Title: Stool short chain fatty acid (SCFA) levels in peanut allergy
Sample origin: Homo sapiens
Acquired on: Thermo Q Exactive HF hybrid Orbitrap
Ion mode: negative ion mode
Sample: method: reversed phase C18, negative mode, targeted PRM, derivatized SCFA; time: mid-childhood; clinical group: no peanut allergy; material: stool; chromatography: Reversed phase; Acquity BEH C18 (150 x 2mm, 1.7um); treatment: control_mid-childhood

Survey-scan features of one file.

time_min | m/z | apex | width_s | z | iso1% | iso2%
10.73 | 385.9385 | 6.5e3 | 4 | - | - | -
10.73 | 257.1390 | 6.5e3 | 2 | - | - | -
10.73 | 320.8704 | 6.5e3 | 16 | - | - | -
10.73 | 243.9556 | 6.3e3 | 10 | - | - | -
10.74 | 299.1596 | 2.6e4 | 12 | - | - | -
10.74 | 343.1853 | 1.0e4 | 19 | - | - | -
10.74 | 399.1373 | 8.7e3 | 18 | - | - | -
10.74 | 181.9309 | 6.6e3 | 2 | - | - | -
10.74 | 338.1970 | 1.0e4 | 3 | - | - | -
10.74 | 374.9841 | 8.3e3 | 3 | - | - | -
10.74 | 209.0117 | 6.9e3 | 2 | - | - | -
10.75 | 347.0098 | 2.6e4 | 3 | - | - | -
10.75 | 349.0076 | 1.6e4 | 3 | - | - | -
10.75 | 215.1645 | 1.1e4 | 7 | - | - | -
10.75 | 395.0415 | 9.1e3 | 1 | - | - | -
10.75 | 348.0962 | 7.9e3 | 3 | - | - | -
10.75 | 329.0636 | 7.1e3 | 2 | - | - | -
10.75 | 325.0802 | 7.0e3 | 6 | - | - | -
10.75 | 259.8158 | 6.4e3 | 4 | - | - | -
10.75 | 352.0444 | 1.2e4 | 2 | - | - | -
10.75 | 193.9313 | 6.7e3 | 4 | - | - | -
10.75 | 339.9082 | 6.3e3 | 7 | - | - | -
10.75 | 463.0292 | 1.4e4 | 3 | - | - | -
10.75 | 368.0550 | 1.1e4 | 3 | - | - | -
10.75 | 345.2066 | 1.0e4 | 4 | - | - | -
10.75 | 350.0444 | 8.7e3 | 2 | - | - | -
10.75 | 199.0579 | 8.0e3 | 9 | - | - | -
10.75 | 364.1124 | 7.1e3 | 2 | - | - | -
10.75 | 373.1491 | 6.3e3 | 2 | - | - | -
10.76 | 315.1807 | 7.8e3 | 5 | - | - | -
10.76 | 353.1789 | 6.5e3 | 12 | - | - | -
10.76 | 266.9941 | 6.2e3 | 3 | - | - | -
10.76 | 381.1354 | 2.2e4 | 12 | - | - | -
10.76 | 436.1006 | 7.3e3 | 1 | - | - | -
10.76 | 369.9051 | 7.0e3 | 5 | - | - | -
10.76 | 154.9950 | 6.7e3 | 7 | - | - | -
10.77 | 339.1267 | 7.8e3 | 12 | - | - | -
10.77 | 178.8143 | 7.3e3 | 8 | - | - | -
10.77 | 370.1406 | 7.2e3 | 8 | - | - | -
10.77 | 283.1370 | 6.3e3 | 6 | - | - | -
10.77 | 176.8162 | 6.1e3 | 4 | - | - | -
10.77 | 356.1146 | 6.5e3 | 2 | - | - | -
10.78 | 379.1193 | 1.1e4 | 15 | - | - | -
10.78 | 185.1173 | 7.6e3 | 8 | - | - | -
10.78 | 426.8477 | 7.2e3 | 10 | - | - | -
10.78 | 197.9222 | 6.8e3 | 9 | - | - | -
10.78 | 458.8612 | 6.4e3 | 8 | - | - | -
10.78 | 356.9235 | 1.0e4 | 14 | - | - | -
10.79 | 436.1986 | 8.3e3 | 2 | - | - | -
10.79 | 257.1390 | 6.7e3 | 6 | - | - | -
10.79 | 312.8358 | 6.2e3 | 2 | - | - | -
10.79 | 323.1497 | 2.4e4 | 4 | - | - | -
10.80 | 425.1613 | 1.5e4 | 4 | - | - | -
10.80 | 215.0917 | 7.1e3 | 17 | - | - | -
10.81 | 484.3358 | 7.0e3 | 1 | - | - | -
10.81 | 371.1893 | 9.2e3 | 9 | - | - | -
10.81 | 430.9278 | 6.2e3 | 5 | - | - | -
10.82 | 342.1457 | 6.2e3 | 6 | - | - | -
10.82 | 483.3323 | 2.0e4 | 3 | - | - | -
10.82 | 266.9474 | 1.0e4 | 5 | - | - | -
10.82 | 305.9172 | 8.0e3 | 21 | - | - | -
10.82 | 168.8352 | 7.0e3 | 6 | - | - | -
10.82 | 309.8561 | 6.4e3 | 5 | - | - | -
10.83 | 277.9060 | 6.3e3 | 10 | - | - | -
10.83 | 343.0791 | 1.7e4 | 2 | - | - | -
10.84 | 393.8933 | 6.6e3 | 3 | - | - | -
10.84 | 342.9471 | 6.4e3 | 10 | - | - | -
10.84 | 272.0441 | 2.0e4 | 3 | - | - | -
10.84 | 323.9927 | 9.0e3 | 2 | - | - | -
10.84 | 259.1910 | 8.5e3 | 3 | - | - | -
10.84 | 314.9235 | 6.5e3 | 3 | - | - | -
10.85 | 299.0627 | 1.7e4 | 3 | - | - | -
10.85 | 237.9443 | 7.3e3 | 3 | - | - | -
10.85 | 325.9005 | 6.7e3 | 4 | - | - | -
10.85 | 347.0993 | 6.4e3 | 1 | - | - | -
10.85 | 239.1282 | 8.0e3 | 9 | - | - | -
10.85 | 168.9191 | 6.5e3 | 4 | - | - | -
10.85 | 244.1537 | 6.1e3 | 4 | - | - | -
10.86 | 255.1207 | 8.7e3 | 4 | - | - | -
10.86 | 288.9530 | 8.3e3 | 24 | - | - | -
10.86 | 394.8915 | 7.6e3 | 4 | - | - | -
10.86 | 194.9049 | 6.5e3 | 3 | - | - | -
10.86 | 356.2286 | 2.4e4 | 3 | - | - | -
10.86 | 351.1233 | 1.4e4 | 3 | - | - | -
10.86 | 336.8556 | 6.3e3 | 8 | - | - | -
10.87 | 271.1911 | 1.6e4 | 4 | - | - | -
10.87 | 305.1180 | 9.0e3 | 3 | - | - | -
10.87 | 229.1802 | 6.7e3 | 2 | - | - | -
10.87 | 379.1193 | 9.0e3 | 3 | - | - | -
10.87 | 464.2760 | 7.2e3 | 3 | - | - | -
10.87 | 430.8599 | 7.2e3 | 9 | - | - | -
10.87 | 283.1369 | 6.6e3 | 3 | - | - | -
10.87 | 248.0795 | 6.5e3 | 3 | - | - | -
10.88 | 422.1830 | 2.2e4 | 3 | - | - | -
10.88 | 269.1391 | 7.9e3 | 8 | - | - | -
10.88 | 216.8530 | 6.4e3 | 9 | - | - | -
10.88 | 184.8946 | 6.1e3 | 5 | - | - | -
10.88 | 174.9151 | 8.2e3 | 3 | - | - | -
10.88 | 265.9102 | 6.3e3 | 5 | - | - | -
10.88 | 426.8476 | 6.1e3 | 3 | - | - | -
10.89 | 257.1754 | 8.1e3 | 5 | - | - | -
10.89 | 325.1112 | 7.6e3 | 11 | - | - | -
10.89 | 215.0917 | 6.9e3 | 7 | - | - | -
10.90 | 312.8583 | 6.7e3 | 14 | - | - | -
10.90 | 187.9408 | 7.1e3 | 11 | - | - | -
10.90 | 185.0809 | 6.9e3 | 3 | - | - | -
10.91 | 481.1451 | 2.2e4 | 3 | 1 | 24 | -
10.91 | 343.1391 | 1.3e4 | 4 | - | - | -
10.91 | 236.8570 | 6.9e3 | 6 | - | - | -
10.91 | 279.0846 | 6.4e3 | 2 | - | - | -
10.91 | 313.8802 | 6.3e3 | 1 | - | - | -
10.91 | 219.8447 | 6.2e3 | 14 | - | - | -
10.92 | 333.1292 | 1.5e4 | 3 | - | - | -
10.92 | 403.1289 | 7.4e3 | 2 | - | - | -
10.92 | 292.9864 | 7.1e3 | 6 | - | - | -
10.92 | 297.1165 | 6.7e3 | 11 | - | - | -
10.92 | 253.9546 | 8.5e3 | 3 | - | - | -
10.92 | 386.1721 | 7.6e3 | 4 | - | - | -
10.92 | 245.1025 | 6.6e3 | 5 | - | - | -
10.92 | 189.9201 | 6.3e3 | 2 | - | - | -
10.93 | 475.1378 | 8.2e3 | 8 | - | - | -
10.93 | 175.0601 | 6.6e3 | 4 | - | - | -
10.94 | 287.1497 | 1.1e4 | 4 | - | - | -
10.94 | 297.0468 | 6.8e3 | 2 | - | - | -
10.95 | 335.0516 | 2.5e4 | 4 | - | - | -
10.95 | 255.1597 | 1.3e4 | 4 | - | - | -
10.95 | 361.0629 | 7.9e3 | 2 | - | - | -
10.96 | 171.1016 | 6.8e3 | 2 | - | - | -
